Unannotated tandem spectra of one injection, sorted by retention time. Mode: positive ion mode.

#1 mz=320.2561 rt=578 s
m/e:
320.2564 74.0971 57.0706 303.2326 307.3223 55.9197 120.9581
Int.:
1.00 0.55 0.06 0.06 0.06 0.05 0.05

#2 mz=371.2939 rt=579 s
m/e:
74.0970 91.0579 219.0432 285.0098 73.0474 57.0705
Int.:
1.00 0.19 0.11 0.10 0.09 0.08

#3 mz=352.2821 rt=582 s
m/e:
352.2826 218.7738 74.0970 90.9768 182.0676 303.3141 104.8509
Int.:
1.00 0.19 0.11 0.07 0.06 0.05 0.04

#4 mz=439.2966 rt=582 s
m/e:
439.2972 220.1808 74.0969 220.2065
Int.:
1.00 0.20 0.14 0.10

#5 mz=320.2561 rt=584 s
m/e:
320.2562 74.0971 303.3065 78.9761 50.9171 173.8544 303.3461
Int.:
1.00 0.05 0.05 0.04 0.04 0.04 0.03

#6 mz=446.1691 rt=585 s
m/e:
74.0970 219.6786 57.0705 91.0580 72.3541
Int.:
1.00 0.16 0.11 0.05 0.04

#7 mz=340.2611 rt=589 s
m/e:
74.0970 98.9846 57.0706 155.0468
Int.:
1.00 0.41 0.12 0.05

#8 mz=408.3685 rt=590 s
m/e:
74.0970 220.1385 57.0707 263.0070 373.0775 261.0242 391.0857 367.9989 345.0766 405.0947
Int.:
1.00 0.17 0.14 0.07 0.06 0.06 0.05 0.05 0.05 0.05

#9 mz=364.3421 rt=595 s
m/e:
74.0970 218.2668 57.0706
Int.:
1.00 0.20 0.09

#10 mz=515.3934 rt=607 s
m/e:
236.1367 515.3954 455.3631 193.1308 74.0972 303.3476 303.3130 407.2655 391.7209 95.1030
Int.:
1.00 0.56 0.12 0.11 0.10 0.09 0.07 0.07 0.06 0.05

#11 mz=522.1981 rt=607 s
m/e:
74.0971 217.9507 435.3042 57.0706 303.3205 162.9124 365.4227 484.6923 112.0966
Int.:
1.00 0.37 0.10 0.10 0.09 0.06 0.05 0.05 0.04

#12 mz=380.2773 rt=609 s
m/e:
380.2773 74.0970 57.0706 307.1789 303.3159 86.9174 118.0095 70.9762
Int.:
1.00 0.35 0.06 0.06 0.04 0.04 0.04 0.03

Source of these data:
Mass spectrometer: Q Exactive
Study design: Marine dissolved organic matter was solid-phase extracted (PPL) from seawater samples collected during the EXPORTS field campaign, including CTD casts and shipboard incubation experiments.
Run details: method: LC-MS/MS positive mode, Q Exactive; run type: blank
Project: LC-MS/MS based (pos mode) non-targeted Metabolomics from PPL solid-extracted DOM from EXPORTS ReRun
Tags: dom, EXPORTS, Marine Metabolomics
Accession: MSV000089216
